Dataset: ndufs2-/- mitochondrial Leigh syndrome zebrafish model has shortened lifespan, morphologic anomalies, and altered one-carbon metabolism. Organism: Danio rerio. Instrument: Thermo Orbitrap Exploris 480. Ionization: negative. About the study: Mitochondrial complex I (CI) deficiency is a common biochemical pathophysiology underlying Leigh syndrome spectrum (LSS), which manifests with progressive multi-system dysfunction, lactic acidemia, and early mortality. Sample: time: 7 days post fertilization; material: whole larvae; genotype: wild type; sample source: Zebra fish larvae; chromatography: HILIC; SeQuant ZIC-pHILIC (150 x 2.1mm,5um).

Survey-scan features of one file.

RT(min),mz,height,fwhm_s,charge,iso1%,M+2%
4.62,373.210,1.9e5,21,-,-,-
4.62,343.199,1.6e5,21,-,-,-
4.62,407.219,1.1e5,9,-,-,-
4.64,82.954,6.3e5,4,-,-,-
4.64,481.749,1.1e5,14,-,-,-
4.67,294.079,4.6e5,9,-,-,-
4.67,201.125,4.3e5,11,-,-,-
4.67,482.255,2.8e5,10,-,-,-
4.67,334.145,2.1e5,16,-,-,-
4.67,257.240,1.9e5,34,-,-,-
4.67,365.037,1.5e5,7,-,-,-
4.67,164.987,1.3e5,9,-,-,-
4.67,444.247,1.3e5,30,-,-,-
4.69,85.005,1.4e6,10,-,-,-
4.69,539.251,9.1e5,31,-,-,-
4.69,445.085,7.8e5,18,-,-,-
4.69,612.162,5.3e5,7,-,-,-
4.69,186.114,4.0e5,24,-,-,-
4.69,236.079,3.8e5,6,-,-,-
4.69,474.065,2.3e5,10,-,-,-
4.69,261.135,2.3e5,14,-,-,-
4.69,458.091,2.3e5,13,-,-,-
4.69,294.075,2.2e5,17,-,-,-
4.69,272.041,2.0e5,20,-,-,-
4.69,669.118,1.9e5,17,-,-,-
4.69,387.226,1.8e5,37,-,-,-
4.69,302.977,1.3e5,9,-,-,-
4.69,728.896,1.2e5,19,2,90,-
4.69,458.263,1.2e5,26,-,-,-
4.69,255.238,1.1e5,32,-,-,-
4.69,112.041,1.0e5,17,-,-,-
4.69,398.070,1.0e5,10,-,-,-
4.71,84.951,1.5e6,7,-,-,-
4.71,400.028,2.5e5,10,-,-,-
4.71,272.162,1.9e5,30,-,-,-
4.71,633.141,1.5e5,14,-,-,-
4.71,183.103,1.1e5,39,-,-,-
4.71,294.069,1.0e5,17,-,-,-
4.74,112.986,1.0e6,7,-,-,-
4.74,440.107,1.0e6,11,1,20,-
4.74,685.092,2.0e5,18,-,-,-
4.74,389.084,1.7e5,9,-,-,-
4.74,167.932,1.1e5,7,-,-,-
4.74,176.039,1.0e5,17,-,-,-
4.74,416.002,1.0e5,9,-,-,-
4.76,177.023,1.9e6,14,1,8,5
4.76,357.081,1.5e6,11,-,-,-
4.76,164.058,1.3e6,21,1,9,-
4.76,327.024,1.2e6,9,1,14,35
4.76,234.081,1.1e6,20,1,12,-
4.76,627.133,1.1e6,16,1,26,9
4.76,330.062,7.0e5,21,1,16,-
4.76,392.062,6.5e5,14,1,21,-
4.76,357.179,5.6e5,27,1,23,-
4.76,235.109,5.6e5,20,-,-,-
4.76,481.248,2.6e5,10,-,-,-
4.76,195.088,2.5e5,14,-,-,-
4.76,494.255,2.5e5,13,-,-,-
4.76,285.271,2.3e5,13,-,-,-
4.76,778.133,1.8e5,14,-,-,-
4.76,762.159,1.5e5,13,-,-,-
4.76,286.141,1.5e5,26,-,-,-
4.76,282.040,1.4e5,14,-,-,-
4.76,332.050,1.1e5,18,-,-,-
4.78,145.051,6.3e5,20,-,-,-
4.78,944.207,3.8e5,14,1,34,-
4.78,590.174,3.5e5,14,-,-,-
4.78,928.233,3.2e5,11,1,41,-
4.78,461.059,3.1e5,20,-,-,-
4.78,207.040,2.9e5,16,-,-,-
4.78,303.084,2.7e5,16,-,-,-
4.78,540.254,2.7e5,36,-,-,-
4.78,110.976,2.4e5,11,-,-,-
4.78,337.036,1.8e5,14,-,-,-
4.78,906.252,1.7e5,10,-,-,-
4.78,693.163,1.5e5,13,-,-,-
4.78,446.088,1.3e5,14,-,-,-
4.78,922.226,1.2e5,11,-,-,-
4.78,255.197,1.1e5,170,-,-,-
4.81,452.106,1.8e6,4,1,17,-
4.81,251.079,3.1e5,17,-,-,-
4.81,550.083,2.1e5,11,-,-,-
4.81,151.062,1.7e5,46,-,-,-
4.81,670.380,1.4e5,20,-,-,-
4.81,671.375,1.2e5,17,-,-,-
4.81,105.020,1.1e5,13,-,-,-
4.83,256.237,1.9e6,6,-,-,-
4.83,178.037,5.7e5,17,-,-,-
4.83,379.063,3.7e5,20,-,-,-
4.83,368.017,3.1e5,26,-,-,-
4.83,332.059,2.3e5,23,-,-,-
4.83,235.061,2.1e5,9,-,-,-
4.83,336.157,1.9e5,9,-,-,-
4.83,627.376,1.9e5,18,-,-,-
4.83,104.036,1.5e5,31,-,-,-
4.83,395.037,1.3e5,17,-,-,-
4.83,207.051,1.3e5,66,-,-,-
4.86,352.044,1.2e6,21,1,10,26
4.86,296.092,1.1e6,17,1,18,-
4.86,224.060,8.7e5,6,-,-,-
